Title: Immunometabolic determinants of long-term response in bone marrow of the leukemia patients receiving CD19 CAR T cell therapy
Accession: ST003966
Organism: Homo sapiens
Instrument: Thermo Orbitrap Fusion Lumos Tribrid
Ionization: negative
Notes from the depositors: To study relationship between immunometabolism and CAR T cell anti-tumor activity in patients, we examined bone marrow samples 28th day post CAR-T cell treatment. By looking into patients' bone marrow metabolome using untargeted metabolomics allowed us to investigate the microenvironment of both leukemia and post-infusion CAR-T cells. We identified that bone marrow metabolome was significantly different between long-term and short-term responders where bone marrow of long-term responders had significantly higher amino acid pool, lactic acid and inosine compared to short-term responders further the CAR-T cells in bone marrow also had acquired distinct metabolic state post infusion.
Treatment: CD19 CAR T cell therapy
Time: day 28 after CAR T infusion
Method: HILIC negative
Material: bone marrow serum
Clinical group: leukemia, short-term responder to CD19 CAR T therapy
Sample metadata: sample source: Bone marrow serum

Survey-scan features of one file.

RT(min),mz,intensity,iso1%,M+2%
7.11,246.0718,8.2e4,-,-
7.12,96.9762,1.8e5,-,-
7.12,131.0349,1.3e5,-,-
7.14,99.0087,8.2e4,-,-
7.14,221.0497,8.0e4,-,-
7.15,116.0353,6.6e5,4,-
7.15,298.1144,5.1e5,12,-
7.15,245.0708,2.7e5,-,-
7.15,217.0541,2.6e5,-,-
7.15,74.0247,2.1e5,-,-
7.15,263.0748,1.3e5,-,-
7.15,223.0279,1.1e5,-,-
7.15,198.0384,9.1e4,-,-
7.15,244.0743,6.2e4,-,-
7.16,219.0517,2.8e5,-,-
7.16,217.0579,2.6e5,-,-
7.16,323.0961,1.0e5,-,-
7.16,299.0066,9.5e4,-,-
7.16,296.0987,8.1e4,-,-
7.16,276.9429,7.1e4,-,-
7.16,219.0558,6.0e4,-,-
7.17,217.0032,6.0e5,-,-
7.17,116.0099,4.5e5,5,-
7.17,254.9610,1.5e5,-,-
7.17,341.9662,6.5e4,-,-
7.17,100.0040,6.0e4,-,-
7.17,72.0201,5.9e4,-,-
7.18,115.0036,5.6e5,-,-
7.18,326.1094,1.6e5,-,-
7.18,115.0259,7.9e4,-,-
7.19,82.0298,2.2e5,-,-
7.19,328.1614,2.0e5,16,-
7.19,114.0196,1.5e5,-,-
7.19,226.0333,1.5e5,-,-
7.19,99.0086,9.8e4,-,-
7.19,270.0830,9.1e4,-,-
7.20,126.0196,1.1e6,5,-
7.20,144.0302,1.0e6,7,-
7.20,337.0545,6.6e4,-,-
7.21,281.0615,7.9e4,-,-
7.22,255.0722,3.7e5,8,-
7.22,326.1458,3.4e5,15,-
7.22,285.9999,1.7e5,-,-
7.22,320.9972,1.2e5,-,-
7.22,324.0938,1.1e5,-,-
7.22,191.0197,9.4e4,-,-
7.22,403.0002,8.5e4,-,-
7.22,145.0506,8.3e4,-,-
7.22,257.9837,6.2e4,-,-
7.23,293.0491,9.6e5,11,-
7.23,293.1759,5.0e5,19,-
7.23,199.0585,4.9e5,-,-
7.23,154.0622,2.7e5,-,-
7.23,94.9806,2.0e5,-,-
7.23,348.0156,1.7e5,18,-
7.23,311.1688,1.6e5,18,-
7.23,228.0853,1.6e5,-,-
7.23,147.0663,1.5e5,-,-
7.23,151.0262,1.1e5,-,-
7.23,300.0573,9.6e4,-,-
7.23,367.1055,9.4e4,-,-
7.23,309.1709,8.7e4,-,-
7.23,432.9538,7.3e4,-,-
7.23,339.2000,7.2e4,-,-
7.23,297.1531,7.0e4,-,-
7.23,130.0509,6.9e4,-,-
7.23,363.0648,6.9e4,-,-
7.23,124.0404,6.8e4,-,-
7.23,159.0663,6.4e4,-,-
7.23,167.9521,6.3e4,-,-
7.23,294.1127,6.3e4,-,-
7.23,383.0653,6.0e4,-,-
7.24,119.0170,6.6e5,-,-
7.24,88.0040,3.4e5,-,-
7.24,183.0158,2.8e5,-,-
7.24,72.9931,2.7e5,-,-
7.24,155.0018,2.1e5,-,-
7.24,170.0071,1.9e5,-,-
7.24,268.0673,1.9e5,-,-
7.24,211.0585,1.8e5,-,-
7.24,142.0509,1.7e5,-,-
7.24,99.0088,1.6e5,-,-
7.24,236.1054,1.4e5,-,-
7.24,221.1545,1.4e5,-,-
7.24,145.0142,1.2e5,-,-
7.24,325.1844,1.2e5,-,-
7.24,129.0193,1.1e5,-,-
7.24,282.1111,1.1e5,-,-
7.24,334.1257,1.1e5,-,-
7.24,401.0760,1.1e5,-,-
7.24,139.0262,1.0e5,-,-
7.24,283.0670,9.7e4,-,-
7.24,253.0565,7.7e4,-,-
7.24,182.0318,6.8e4,-,-
7.24,222.0989,6.2e4,-,-
7.24,365.1921,5.9e4,-,-
7.24,267.0721,5.9e4,-,-
7.25,87.0087,1.0e6,4,-
7.25,103.0037,5.4e5,-,-
7.25,125.0244,2.7e5,-,-
7.25,179.0512,6.6e4,-,-
7.25,128.0353,6.5e4,-,-
7.26,131.0349,1.0e6,-,-
7.26,85.0295,8.1e5,5,-
7.26,103.0400,6.1e5,-,-
7.26,359.1197,5.4e5,-,-
7.26,95.0138,4.1e5,-,-
7.26,179.0385,3.2e5,-,-
7.26,353.1026,2.2e5,26,-
7.26,245.9837,1.8e5,-,-
7.26,179.0654,1.6e5,-,-
7.26,107.0350,8.6e4,-,-
7.26,99.0451,8.4e4,-,-
7.26,345.0157,8.3e4,-,-
7.26,410.9880,7.3e4,-,-
7.27,298.1508,9.9e5,12,-
7.27,123.1157,9.9e5,-,-
7.27,179.0634,2.2e5,-,-
7.27,83.0138,1.7e5,-,-
7.27,303.1792,1.5e5,-,-
7.27,223.0823,1.4e5,-,-
7.27,125.1189,1.4e5,-,-
7.27,97.0290,1.4e5,-,-
7.27,171.0664,1.3e5,-,-
7.27,187.0975,1.2e5,-,-
7.27,361.1353,8.8e4,-,-
7.28,271.2330,9.5e5,-,-
7.28,180.0667,8.7e5,-,-
7.28,263.1828,2.9e5,-,-
7.28,323.0961,2.7e5,-,-
7.28,263.0744,2.3e5,-,-
7.28,143.9914,1.1e5,-,-
7.29,534.1379,1.0e6,17,-
7.29,262.0697,4.8e5,-,-
7.29,616.1413,4.5e5,-,-
7.29,362.0810,3.7e5,-,-
7.29,280.0777,3.2e5,-,-
7.29,444.0842,2.7e5,-,-
7.29,205.1187,2.1e5,-,-
7.29,526.0871,1.5e5,-,-
7.29,366.0546,1.4e5,-,-
7.30,202.0485,2.7e5,-,-
7.30,284.0517,1.7e5,-,-
7.30,344.0729,1.1e5,-,-
7.30,96.0203,1.1e6,-,-
7.30,196.0591,7.2e5,-,-
7.30,178.2968,5.8e5,-,-
7.30,238.0559,5.4e5,-,-
7.30,402.0616,2.9e5,-,-
7.30,178.2941,2.8e5,-,-
7.30,360.0657,2.7e5,-,-
7.30,442.0691,2.5e5,-,-
7.30,320.0590,2.4e5,-,-
7.30,120.0384,2.1e5,-,-
7.30,524.0712,1.8e5,-,-
7.30,113.0470,1.2e5,-,-
7.30,343.0621,1.1e5,-,-
7.32,131.0350,8.8e5,-,-
7.32,114.0560,6.9e5,-,-
7.32,116.9725,5.0e5,-,-
7.32,153.0170,3.6e5,-,-
7.32,129.0419,2.4e5,-,-
7.32,528.7879,3.8e5,-,-
7.32,444.9862,1.6e5,-,-
7.33,261.0592,6.1e5,-,-
7.33,417.0374,3.0e5,-,-
7.34,140.7870,4.2e5,-,-
7.34,157.0120,3.2e5,-,-
7.34,142.8328,2.4e5,-,-
7.34,139.2353,2.3e5,-,-
7.34,280.9788,2.2e5,-,-
7.34,401.0413,1.8e5,-,-
7.34,117.2573,1.7e5,-,-
7.35,223.0072,5.8e5,-,-
7.35,209.0043,4.6e5,-,-
7.35,76.2557,4.3e5,-,-
7.35,308.0307,4.1e5,-,-
7.35,335.0336,3.8e5,-,-
7.35,96.7564,3.6e5,-,-
7.35,362.9821,3.0e5,-,-
7.35,619.0223,2.3e5,-,-
7.35,118.9696,1.9e5,-,-
7.35,499.0404,1.9e5,-,-
7.35,473.3310,1.3e5,-,-
7.35,691.1993,1.3e5,-,-
7.36,70.3378,3.4e5,-,-
7.36,240.0806,2.9e5,-,-
7.36,117.2596,2.1e5,-,-
7.36,79.4499,1.7e5,-,-
7.37,455.0138,7.8e5,-,-
7.37,155.0326,5.1e5,-,-
7.37,537.0169,4.7e5,-,-
7.37,253.0305,4.2e5,-,-
7.37,141.2469,3.3e5,-,-
7.37,70.3390,2.1e5,-,-
7.37,144.0241,2.1e5,-,-
7.37,99.0063,1.7e5,-,-
7.38,206.0104,9.5e5,-,-
7.38,76.2571,4.4e5,-,-
7.38,370.0167,4.0e5,-,-
7.38,96.7583,3.6e5,-,-
7.38,82.0033,3.4e5,-,-
7.38,319.0384,2.6e5,-,-
7.39,149.0455,5.7e5,-,-
7.40,180.0595,1.1e6,18,-
7.40,201.0380,3.2e5,-,-
7.40,403.0835,3.1e5,-,-
7.40,162.0491,1.4e5,-,-
7.41,115.0400,2.0e5,-,-
7.42,73.0294,5.5e5,-,-
7.42,140.7884,1.5e5,-,-
7.43,304.1853,1.2e5,-,-
7.43,123.1155,7.8e4,-,-
7.44,293.0491,2.9e5,-,-
7.44,358.9950,1.5e5,-,-
7.44,146.0457,1.5e5,-,-
7.45,182.0751,1.7e5,-,-
7.46,456.0481,2.9e5,-,-
7.46,292.0416,2.5e5,-,-
7.46,241.0929,6.6e4,-,-
7.47,116.0717,4.6e5,6,-
7.47,308.0988,4.1e5,-,-
7.47,374.0446,3.5e5,-,-
7.47,103.0400,2.9e5,-,-
7.47,538.0510,1.6e5,-,-
7.47,375.1788,6.1e4,-,-
7.48,87.0087,4.3e5,-,-
7.48,177.0405,1.5e5,-,-
7.49,294.0512,1.0e5,-,-
7.49,554.0450,6.4e4,-,-
7.50,143.0261,7.7e5,7,-
7.50,391.0451,6.8e5,14,-
7.50,473.0482,4.3e5,-,-
7.50,475.0578,3.4e5,-,-
7.50,555.0512,1.9e5,25,-
7.50,390.0386,1.8e5,-,-
7.50,260.0233,1.2e5,-,-
7.50,202.0414,1.1e5,-,-
7.50,303.0076,6.0e4,-,-
7.51,141.0104,4.9e5,-,-
7.51,221.0044,1.2e5,-,-
7.53,180.0336,2.1e5,-,-
7.53,253.0929,1.6e5,-,-
7.54,103.0400,3.1e5,-,-
7.54,223.0823,7.5e4,-,-
7.55,633.0366,5.2e5,-,-
7.55,143.9912,2.0e5,-,-
7.55,129.0557,1.8e5,-,-
7.55,276.9917,1.7e5,-,-
7.55,156.9909,9.9e4,-,-
7.55,362.9819,9.3e4,-,-
7.55,262.0366,7.8e4,-,-
7.56,121.0294,1.7e5,-,-
7.56,715.0398,1.6e5,-,-
7.56,373.0106,1.2e5,-,-
7.56,440.9981,9.5e4,-,-
7.56,194.9887,1.0e6,-,-
7.56,430.0686,1.8e5,-,-
7.56,196.0615,1.7e5,-,-
7.56,348.0654,1.6e5,-,-
7.56,130.0873,1.5e5,-,-
7.56,201.0200,1.3e5,-,-
7.56,358.9949,1.2e5,-,-
7.56,266.0622,9.8e4,-,-
7.56,512.0715,9.2e4,-,-
7.57,102.0560,7.4e5,4,-
7.57,184.0591,6.2e5,-,-
7.57,179.0382,6.1e5,-,-
7.57,235.1214,1.2e5,26,-
7.57,282.1196,6.0e4,-,-
7.57,142.0257,5.8e4,-,-
7.58,94.9806,2.4e5,-,-
7.58,145.0504,7.2e4,-,-
7.59,103.0400,2.9e5,-,-
7.59,120.0381,2.4e5,-,-
7.59,102.0276,2.3e5,-,-
7.59,472.0421,7.2e4,-,-
7.60,309.0420,1.1e6,-,-
7.60,389.0354,9.0e5,13,-
7.60,265.0780,8.3e5,-,-
7.60,287.0600,6.6e5,-,-
7.60,215.0327,4.2e5,6,29
7.60,143.0261,4.0e5,-,-
7.60,391.0451,3.9e5,-,-
7.60,473.0484,2.4e5,-,-
7.60,105.0193,1.7e5,-,-
7.60,139.0264,8.8e4,-,-
7.60,242.0518,6.4e4,-,-
7.61,73.0294,7.1e5,-,-
7.61,221.0044,4.3e5,-,-
7.61,87.0088,4.2e5,-,-
7.61,303.0076,3.0e5,-,-
7.61,187.0724,1.5e5,-,-
7.61,385.0107,1.4e5,-,-
7.61,199.0224,1.1e5,-,-
7.61,467.0142,8.4e4,-,-
7.61,96.0203,6.7e4,-,-
7.62,119.0349,3.8e5,-,-
7.62,280.9974,1.6e5,20,-
7.62,219.0151,7.7e4,-,-
7.62,139.0378,6.9e4,-,-
7.63,551.0329,8.6e5,-,-
7.63,633.0367,3.3e5,-,-
7.63,323.0445,2.8e5,16,12
7.63,222.0303,1.5e5,-,-
7.63,303.0339,1.4e5,-,-
7.63,352.2131,9.5e4,-,-
7.63,373.0106,8.7e4,-,-
7.63,101.0020,8.7e4,-,-
7.63,358.9950,8.6e4,-,-
7.64,87.0087,3.9e5,-,-
7.64,143.9912,2.6e5,6,-
7.64,715.0399,8.7e4,26,-
7.64,440.9981,8.1e4,-,-
7.64,444.9851,6.4e4,-,-
7.65,154.9962,1.1e5,-,-
7.65,371.0449,7.4e4,-,-
7.65,305.0389,7.3e4,-,-
7.65,132.0666,6.3e4,-,-
7.66,141.0233,6.7e5,7,4
7.67,199.9692,1.9e5,-,-
7.67,261.0285,1.7e5,-,-
7.67,141.0292,1.3e5,-,-
7.67,146.9659,1.1e5,-,-
7.67,221.9512,8.4e4,-,-
7.67,303.9546,7.6e4,-,-
7.68,139.1108,8.4e4,-,-
7.68,249.0356,7.6e4,-,-
7.69,145.0505,1.5e5,-,-
7.69,167.0326,9.2e4,-,-
7.69,389.2912,6.1e4,-,-
7.70,94.9806,2.4e5,-,-
7.72,287.0521,3.3e5,14,-
7.72,115.0513,3.0e5,-,-
7.72,197.0544,1.9e5,-,-
7.72,111.0200,1.7e5,-,-
7.72,361.0607,6.5e4,-,-
7.73,443.0639,6.9e4,-,-
7.74,216.0989,6.4e4,-,-
7.76,283.0798,1.9e5,-,-
7.78,362.9820,9.7e4,-,-
7.79,201.1245,1.7e5,-,-
7.80,158.9391,1.5e5,-,-
7.80,213.0171,1.0e5,-,-
7.81,116.9724,2.1e5,-,-
7.81,139.0263,8.5e4,-,-
7.81,280.9787,8.2e4,-,-
7.82,235.0200,1.2e5,-,-
7.82,317.0231,9.4e4,-,-
7.83,131.0350,2.5e5,-,-
7.83,153.0169,6.7e4,-,-
7.83,399.0263,6.3e4,-,-
7.85,345.0157,7.3e4,-,-
7.86,248.9604,1.4e5,-,-
7.87,197.9632,1.6e5,-,-
7.88,146.9659,3.8e5,-,-
7.88,231.0487,8.3e4,-,-
7.88,278.9975,6.5e4,-,-
7.89,254.9610,2.4e5,-,-
7.89,256.9610,2.2e5,-,-
7.89,116.9725,2.2e5,-,-
7.89,358.9463,2.1e5,11,12
7.89,440.9494,1.5e5,-,-
7.89,292.8916,1.4e5,-,-
7.89,276.9429,1.2e5,-,-
7.89,233.9243,8.1e4,16,-
7.89,522.9526,8.0e4,-,-
7.89,118.9695,7.7e4,-,-
7.90,232.9247,5.5e5,-,-
7.90,314.9280,1.2e5,17,29
7.90,310.9021,7.1e4,20,-
7.90,336.9642,6.0e4,-,-
7.91,208.9346,1.5e5,-,-
7.91,250.9816,9.8e4,-,-
7.91,234.9215,7.3e4,-,-
7.91,236.9527,6.8e4,-,-
7.91,210.9315,6.3e4,-,-
7.91,292.9459,5.8e4,-,-
7.92,196.0728,2.2e5,8,-
7.92,139.0262,8.6e4,-,-
7.92,235.0201,7.8e4,-,-
7.93,149.0455,2.6e5,7,-
7.94,131.0349,3.6e5,7,-
7.94,294.0572,1.3e5,-,-
7.94,376.0604,1.1e5,-,-
7.94,466.1288,8.5e4,-,-
7.94,458.0639,6.1e4,-,-
7.94,188.0096,6.1e4,-,-
7.95,132.0666,2.3e5,-,-
7.95,215.0284,1.1e5,-,-
7.95,304.0163,1.1e5,-,-
7.96,187.1088,6.2e5,8,-
7.96,173.0091,5.8e5,-,-
7.96,241.0807,4.2e5,9,-
7.96,129.0194,3.3e5,-,-
7.96,283.0912,3.2e5,11,-
7.96,128.0353,2.8e5,-,-
7.96,302.1222,2.1e5,15,-
7.96,85.0295,1.5e5,-,-
7.96,310.1146,1.4e5,-,-
